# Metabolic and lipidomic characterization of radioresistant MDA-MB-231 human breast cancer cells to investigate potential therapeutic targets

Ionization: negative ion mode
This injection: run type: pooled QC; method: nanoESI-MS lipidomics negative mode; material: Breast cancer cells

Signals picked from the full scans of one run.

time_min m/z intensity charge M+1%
1.00 630.6 3.8e3 - -
1.00 600.0 3.7e3 - -
1.00 835.2 3.0e3 - -
1.00 844.6 2.9e3 1 60
1.00 622.2 2.8e3 - -
1.00 760.9 5.8e3 - -
1.00 592.1 5.5e3 - -
1.00 614.3 4.2e3 - -
1.00 1041.5 3.9e3 1 65
1.00 1040.5 3.9e3 1 71
1.00 576.3 3.7e3 - -
1.00 580.0 3.6e3 - -
1.01 612.3 6.9e3 - -
1.01 577.5 3.8e3 - -
1.01 1064.6 3.8e3 - -
1.01 559.5 5.1e3 - -
1.01 1092.6 2.8e3 1 58
1.01 561.4 6.1e3 - -
1.01 833.2 3.3e3 - -
1.01 612.5 5.9e3 - -
1.01 569.1 4.1e3 - -
1.01 888.7 3.6e3 - -
1.01 536.3 7.1e3 - -
1.01 578.2 5.4e3 - -
1.01 597.5 4.4e3 - -
1.01 816.5 3.5e3 - -
1.01 589.5 3.5e3 - -
1.01 749.5 2.9e3 - -
1.02 747.6 7.1e3 1 47
1.02 550.0 4.3e3 - -
1.02 615.3 3.8e3 - -
1.02 591.3 3.4e3 - -
1.02 749.8 2.9e3 - -
1.02 766.6 2.9e3 - -
1.02 846.4 2.9e3 - -
1.02 575.7 2.8e3 - -
1.02 596.2 6.9e3 - -
1.02 757.6 3.8e3 - -
1.02 806.3 3.4e3 - -
1.02 836.2 2.8e3 - -
1.02 834.6 3.7e3 - -
1.02 618.0 3.5e3 - -
1.02 844.5 3.3e3 - -
1.02 721.6 3.3e3 - -
1.02 773.5 3.0e3 - -
1.02 889.7 2.8e3 - -
1.03 790.4 6.0e3 1 42
1.03 613.1 5.3e3 - -
1.03 578.5 4.6e3 - -
1.03 748.6 6.4e3 - -
1.03 819.6 5.1e3 - -
1.03 792.5 4.0e3 - -
1.03 805.9 3.6e3 - -
1.03 568.2 6.4e3 - -
1.03 534.4 5.5e3 - -
1.03 640.3 3.8e3 - -
1.03 1012.5 3.1e3 - -
1.03 634.1 3.0e3 - -
1.03 551.5 2.9e3 - -
1.03 575.9 4.0e3 - -
1.03 1032.7 2.8e3 - -
1.03 789.5 6.8e3 - -
1.03 835.7 5.7e3 - -
1.03 552.2 5.2e3 - -
1.03 559.9 5.1e3 - -
1.04 566.4 6.4e3 - -
1.04 639.8 3.3e3 - -
1.04 577.9 6.2e3 - -
1.04 888.6 4.0e3 - -
1.04 861.3 2.8e3 - -
1.04 539.9 3.0e3 - -
1.04 576.2 4.0e3 - -
1.04 508.5 3.6e3 - -
1.04 512.1 3.2e3 - -
1.05 511.1 5.2e3 - -
1.05 642.0 3.4e3 - -
1.05 886.6 6.2e3 - -
1.05 534.1 4.4e3 - -
1.05 750.5 3.1e3 - -
1.05 567.7 2.8e3 - -
1.05 612.8 6.7e3 - -
1.05 832.7 5.8e3 - -
1.05 557.0 5.3e3 - -
1.05 1065.6 5.2e3 - -
1.05 1040.7 5.1e3 1 64
1.05 1037.5 4.4e3 1 81
1.05 1067.1 4.3e3 1 93
1.05 552.2 4.1e3 - -
1.05 1039.3 4.1e3 - -
1.05 591.0 3.8e3 - -
1.05 624.0 3.2e3 - -
1.05 1063.0 3.1e3 - -
1.05 1015.5 3.1e3 - -
1.05 817.6 3.1e3 - -
1.05 626.1 3.0e3 - -
1.05 624.1 3.0e3 - -
1.05 838.4 2.8e3 - -
1.05 507.1 2.8e3 - -
1.05 784.4 6.8e3 - -
1.05 784.9 6.8e3 - -
1.05 582.3 6.6e3 - -
1.05 1066.9 6.5e3 1 61
1.05 758.2 6.1e3 - -
1.05 759.0 6.1e3 - -
1.05 1066.5 5.9e3 1 86
1.05 806.4 5.9e3 - -
1.05 831.7 4.9e3 - -
1.05 834.3 4.7e3 - -
1.05 632.2 4.3e3 - -
1.05 1063.6 4.2e3 - -
1.05 833.0 4.1e3 - -
1.05 632.5 4.0e3 - -
1.05 606.2 4.0e3 - -
1.05 533.9 4.0e3 - -
1.05 1038.6 3.6e3 - -
1.05 1052.6 3.5e3 1 59
1.05 1063.2 3.4e3 - -
1.05 1089.0 3.4e3 - -
1.05 830.1 3.2e3 - -
1.05 1036.6 3.1e3 1 80
1.05 1090.6 3.0e3 1 65
1.05 1085.6 3.0e3 1 94
1.05 835.0 3.0e3 - -
1.05 540.3 2.9e3 - -
1.05 1087.5 2.9e3 - -
1.05 638.2 2.9e3 - -
1.05 888.8 2.8e3 - -
1.05 792.6 2.8e3 - -
1.06 606.8 6.2e3 - -
1.06 806.8 6.1e3 - -
1.06 1068.6 6.1e3 1 73
1.06 580.1 5.6e3 1 51
1.06 1064.7 5.4e3 1 94
1.06 810.4 5.4e3 1 48
1.06 617.1 5.4e3 - -
1.06 632.1 5.3e3 - -
1.06 833.5 5.2e3 - -
1.06 831.4 4.7e3 - -
1.06 630.9 4.6e3 - -
1.06 832.0 4.6e3 - -
1.06 805.8 4.3e3 - -
1.06 1086.4 4.0e3 1 82
1.06 633.3 3.9e3 - -
1.06 1062.7 3.9e3 - -
1.06 1064.0 3.8e3 - -
1.06 1086.5 3.8e3 1 86
1.06 1088.2 3.6e3 1 77
1.06 831.1 3.6e3 - -
1.06 1110.1 3.6e3 - -
1.06 1037.0 3.6e3 - -
1.06 618.0 3.6e3 - -
1.06 883.6 3.2e3 - -
1.06 804.5 2.9e3 - -
1.06 759.2 6.7e3 - -
1.06 758.1 6.7e3 - -
1.06 809.0 6.6e3 1 80
1.06 607.0 6.5e3 - -
1.06 583.5 6.2e3 - -
1.06 1066.2 5.7e3 1 89
1.06 832.4 5.4e3 - -
1.06 631.1 4.9e3 - -
1.06 806.1 4.4e3 - -
1.06 774.5 4.4e3 - -
1.06 593.2 4.3e3 - -
1.06 630.2 4.3e3 - -
1.06 580.5 4.1e3 - -
1.06 864.7 3.9e3 - -
1.06 630.1 3.8e3 - -
1.06 1060.2 3.4e3 - -
1.06 1108.3 3.1e3 - -
1.06 666.2 2.9e3 - -
1.06 619.2 2.9e3 - -
1.06 549.2 2.8e3 - -
1.06 557.2 5.6e3 - -
1.06 614.1 5.5e3 - -
1.06 1064.3 5.4e3 1 84
1.06 592.1 5.4e3 - -
1.06 758.2 5.3e3 - -
1.06 833.7 4.9e3 1 62
1.06 1067.6 4.9e3 - -
1.06 539.6 4.6e3 - -
1.06 805.5 4.4e3 - -
1.06 632.8 4.3e3 - -
1.06 1061.7 3.5e3 - -
1.06 635.0 3.4e3 - -
1.06 818.0 3.2e3 - -
1.06 643.2 3.2e3 - -
1.06 1036.3 3.1e3 1 79
1.06 837.7 3.1e3 - -
1.06 1042.4 3.1e3 1 94
1.06 1086.1 3.0e3 - -
1.06 783.3 3.0e3 - -
1.06 821.5 3.0e3 - -
1.06 1096.0 3.0e3 1 91
1.06 511.6 3.0e3 - -
1.06 1096.7 2.9e3 1 79
1.06 791.5 2.9e3 - -
1.06 654.3 2.8e3 - -
1.06 558.7 6.5e3 - -
1.06 818.5 6.4e3 - -
